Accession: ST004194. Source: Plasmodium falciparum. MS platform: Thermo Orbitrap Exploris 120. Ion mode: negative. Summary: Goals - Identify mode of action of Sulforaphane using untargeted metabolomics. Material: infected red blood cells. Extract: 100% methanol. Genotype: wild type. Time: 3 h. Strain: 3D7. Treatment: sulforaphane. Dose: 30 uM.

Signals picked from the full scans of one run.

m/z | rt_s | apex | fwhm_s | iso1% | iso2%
272.089 | 653 | 6.3e5 | 14 | 12 | -
406.002 | 653 | 5.7e5 | 4 | - | -
517.164 | 653 | 3.0e5 | 15 | - | -
920.245 | 653 | 2.6e5 | 8 | 56 | -
824.249 | 653 | 2.2e5 | 11 | 35 | -
404.053 | 653 | 1.7e5 | 14 | - | -
666.072 | 653 | 1.7e5 | 6 | - | -
556.139 | 653 | 1.6e5 | 11 | - | -
354.061 | 653 | 1.4e5 | 12 | - | -
611.145 | 653 | 1.4e5 | 9 | - | -
325.991 | 653 | 1.4e5 | 7 | - | -
344.032 | 653 | 9.7e4 | 14 | - | -
96.977 | 653 | 8.9e4 | 122 | - | -
344.023 | 653 | 8.7e4 | 16 | - | -
263.994 | 653 | 8.6e4 | 15 | - | -
195.906 | 653 | 8.6e4 | 5 | - | -
307.075 | 654 | 4.9e5 | 15 | - | -
304.061 | 654 | 4.3e5 | 14 | - | -
248.023 | 654 | 4.2e5 | 14 | - | -
321.087 | 654 | 3.4e5 | 15 | - | -
496.241 | 654 | 1.9e5 | 15 | 24 | -
942.227 | 654 | 1.7e5 | 11 | 47 | -
338.066 | 654 | 1.7e5 | 14 | - | -
105.936 | 654 | 1.4e5 | 107 | - | -
428.215 | 654 | 1.3e5 | 12 | - | -
95.980 | 654 | 1.2e5 | 41 | - | -
612.300 | 654 | 1.0e5 | 12 | - | -
337.044 | 654 | 9.2e4 | 12 | - | -
279.180 | 654 | 9.0e4 | 19 | - | -
628.171 | 654 | 8.6e4 | 8 | - | -
964.207 | 654 | 8.6e4 | 7 | - | -
107.934 | 654 | 7.2e4 | 32 | - | -
538.146 | 654 | 6.6e4 | 5 | - | -
403.060 | 654 | 6.5e4 | 12 | - | -
152.535 | 655 | 4.1e5 | 12 | - | -
584.268 | 655 | 3.3e5 | 13 | 27 | -
429.142 | 655 | 2.6e5 | 17 | 15 | -
402.199 | 655 | 2.4e5 | 12 | - | -
211.076 | 655 | 2.4e5 | 15 | - | -
518.159 | 655 | 1.3e5 | 10 | - | -
74.025 | 655 | 1.2e5 | 9 | - | -
651.117 | 655 | 1.1e5 | 11 | - | -
254.078 | 655 | 9.3e4 | 13 | - | -
404.044 | 655 | 7.4e4 | 11 | - | -
985.584 | 655 | 7.1e4 | 14 | - | -
306.088 | 655 | 4.6e5 | 13 | - | -
306.067 | 655 | 3.6e5 | 13 | - | -
568.157 | 655 | 1.6e5 | 9 | - | -
401.016 | 655 | 1.0e5 | 15 | - | -
93.001 | 655 | 8.7e4 | 40 | - | -
599.287 | 655 | 8.0e4 | 13 | - | -
593.162 | 656 | 1.8e5 | 14 | 27 | -
261.063 | 656 | 1.2e5 | 7 | - | -
683.399 | 656 | 8.2e4 | 9 | - | -
482.166 | 656 | 7.3e4 | 10 | - | -
243.062 | 657 | 6.1e5 | 11 | - | -
713.409 | 657 | 1.9e5 | 7 | 46 | -
348.105 | 657 | 9.7e4 | 7 | - | -
796.227 | 658 | 5.6e5 | 6 | 30 | -
248.078 | 658 | 1.8e5 | 8 | - | -
818.210 | 658 | 1.6e5 | 5 | - | -
187.072 | 658 | 8.1e4 | 13 | - | -
428.146 | 658 | 7.3e4 | 15 | - | -
742.501 | 658 | 7.1e4 | 10 | - | -
123.902 | 659 | 3.7e5 | 23 | - | -
511.124 | 659 | 2.4e5 | 8 | 18 | -
382.101 | 659 | 2.4e5 | 20 | - | -
979.293 | 659 | 1.7e5 | 5 | 36 | -
262.070 | 659 | 1.1e5 | 13 | - | -
423.152 | 659 | 1.0e5 | 15 | - | -
328.125 | 659 | 9.3e4 | 9 | - | -
143.916 | 659 | 7.9e4 | 10 | - | -
261.064 | 660 | 1.6e5 | 10 | - | -
261.066 | 660 | 1.2e5 | 6 | - | -
349.120 | 660 | 6.9e4 | 9 | - | -
672.209 | 661 | 2.3e5 | 7 | 24 | -
300.130 | 661 | 2.0e5 | 6 | - | -
598.381 | 661 | 1.7e5 | 7 | - | -
694.191 | 661 | 9.8e4 | 6 | - | -
313.117 | 661 | 7.9e4 | 5 | - | -
312.130 | 661 | 7.4e4 | 8 | - | -
130.051 | 662 | 5.1e5 | 12 | 7 | -
855.275 | 662 | 1.7e5 | 6 | 26 | -
250.093 | 662 | 1.4e5 | 11 | - | -
125.900 | 662 | 1.4e5 | 55 | - | -
365.125 | 663 | 1.1e5 | 10 | - | -
449.107 | 663 | 1.1e5 | 7 | - | -
369.121 | 663 | 1.1e5 | 11 | - | -
744.556 | 663 | 6.8e4 | 12 | - | -
461.113 | 663 | 6.5e4 | 5 | - | -
304.115 | 664 | 6.4e5 | 13 | 12 | -
313.128 | 664 | 3.3e5 | 8 | - | -
298.114 | 664 | 2.2e5 | 7 | - | -
731.257 | 664 | 1.4e5 | 7 | - | -
469.145 | 664 | 7.6e4 | 11 | - | -
548.191 | 665 | 5.6e5 | 7 | 18 | -
280.036 | 665 | 5.6e5 | 10 | - | -
225.065 | 665 | 1.8e5 | 13 | - | -
496.194 | 665 | 1.3e5 | 6 | - | -
728.255 | 665 | 1.3e5 | 6 | - | -
314.136 | 665 | 9.4e4 | 13 | - | -
242.080 | 665 | 8.9e4 | 11 | - | -
679.262 | 665 | 8.8e4 | 7 | - | -
228.064 | 665 | 7.9e4 | 12 | - | -
613.226 | 665 | 8.2e4 | 10 | - | -
487.275 | 665 | 7.8e4 | 5 | - | -
130.062 | 666 | 4.6e5 | 11 | - | -
122.985 | 666 | 2.3e5 | 14 | - | -
95.962 | 666 | 1.2e5 | 11 | - | -
294.052 | 666 | 6.7e4 | 10 | - | -
427.126 | 667 | 4.1e5 | 11 | 18 | -
430.160 | 667 | 2.3e5 | 13 | - | -
767.234 | 667 | 1.3e5 | 8 | - | -
764.232 | 667 | 1.0e5 | 6 | - | -
715.238 | 667 | 9.1e4 | 6 | - | -
152.012 | 667 | 8.6e4 | 14 | - | -
487.342 | 667 | 7.0e4 | 5 | - | -
229.083 | 667 | 6.9e4 | 10 | - | -
208.908 | 667 | 6.7e4 | 46 | - | -
401.101 | 668 | 5.5e5 | 8 | - | -
584.168 | 668 | 4.3e5 | 7 | 19 | 29
171.832 | 668 | 3.3e5 | 4 | - | -
532.171 | 668 | 2.6e5 | 9 | - | -
153.869 | 668 | 2.0e5 | 8 | - | -
403.099 | 668 | 1.5e5 | 10 | - | -
366.109 | 668 | 1.4e5 | 11 | - | -
183.062 | 668 | 1.3e5 | 14 | - | -
155.866 | 668 | 1.2e5 | 8 | - | -
620.145 | 668 | 9.8e4 | 7 | - | -
174.840 | 668 | 8.3e4 | 7 | - | -
353.090 | 668 | 7.6e4 | 6 | - | -
622.141 | 668 | 7.4e4 | 6 | - | -
534.168 | 668 | 7.2e4 | 7 | - | -
459.061 | 668 | 7.1e4 | 8 | - | -
228.051 | 669 | 6.3e5 | 16 | 13 | -
581.165 | 669 | 1.1e5 | 7 | - | -
306.050 | 669 | 1.0e5 | 16 | - | -
172.842 | 669 | 8.3e4 | 6 | - | -
862.291 | 669 | 8.3e4 | 5 | - | -
643.247 | 669 | 6.7e4 | 13 | - | -
367.105 | 670 | 5.9e5 | 13 | 12 | -
134.866 | 670 | 3.6e5 | 35 | - | -
110.985 | 670 | 2.8e5 | 13 | - | -
487.336 | 670 | 1.3e5 | 33 | - | -
274.141 | 670 | 1.3e5 | 14 | - | -
384.104 | 670 | 1.1e5 | 11 | - | -
248.066 | 670 | 1.1e5 | 17 | - | -
488.332 | 670 | 8.8e4 | 27 | - | -
914.287 | 670 | 8.7e4 | 7 | - | -
437.078 | 670 | 7.2e4 | 6 | - | -
167.837 | 671 | 7.3e5 | 33 | - | -
196.811 | 671 | 5.4e5 | 4 | - | -
587.231 | 671 | 4.8e5 | 7 | - | -
171.832 | 671 | 4.1e5 | 12 | - | -
177.845 | 671 | 3.0e5 | 4 | - | -
146.041 | 671 | 1.9e5 | 14 | - | -
589.228 | 671 | 1.2e5 | 9 | - | -
679.225 | 671 | 9.9e4 | 8 | - | -
184.061 | 671 | 9.8e4 | 77 | - | -
492.312 | 671 | 7.6e4 | 22 | - | -
91.030 | 671 | 7.4e4 | 8 | - | -
402.105 | 671 | 6.6e4 | 9 | - | -
548.155 | 672 | 4.1e5 | 9 | 18 | 47
731.221 | 672 | 3.0e5 | 6 | - | -
570.137 | 672 | 1.5e5 | 9 | - | -
398.099 | 672 | 1.0e5 | 9 | - | -
733.218 | 672 | 1.0e5 | 7 | - | -
200.056 | 672 | 9.9e4 | 12 | - | -
154.933 | 672 | 6.6e4 | 5 | - | -
443.121 | 672 | 6.6e4 | 13 | - | -
326.109 | 673 | 3.4e5 | 15 | - | -
695.244 | 673 | 1.6e5 | 12 | - | -
842.297 | 673 | 1.4e5 | 7 | - | -
365.089 | 673 | 1.1e5 | 9 | - | -
512.178 | 673 | 9.9e4 | 6 | - | -
503.300 | 673 | 8.9e4 | 11 | - | -
96.972 | 673 | 7.7e4 | 7 | - | -
753.203 | 673 | 6.8e4 | 10 | - | -
321.130 | 674 | 1.9e5 | 15 | - | -
382.104 | 674 | 1.7e5 | 7 | - | -
399.095 | 674 | 1.1e5 | 13 | - | -
878.274 | 674 | 1.0e5 | 4 | - | -
225.062 | 674 | 8.7e4 | 12 | - | -
311.223 | 674 | 8.0e4 | 9 | - | -
323.059 | 674 | 7.0e4 | 6 | - | -
688.188 | 674 | 6.7e4 | 8 | - | -
659.231 | 675 | 4.1e5 | 9 | 22 | -
681.214 | 675 | 8.3e4 | 8 | - | -
792.155 | 675 | 7.0e4 | 4 | - | -
242.052 | 675 | 6.6e4 | 11 | - | -
598.381 | 675 | 2.9e5 | 12 | - | -
476.165 | 675 | 2.1e5 | 7 | - | -
146.053 | 675 | 1.3e5 | 15 | - | -
161.842 | 675 | 9.2e4 | 9 | - | -
300.120 | 676 | 3.2e5 | 11 | - | -
179.056 | 676 | 3.2e5 | 36 | - | -
132.900 | 676 | 3.1e5 | 12 | - | -
487.282 | 676 | 2.8e5 | 34 | - | -
136.863 | 676 | 2.5e5 | 10 | - | -
215.026 | 676 | 2.2e5 | 17 | - | -
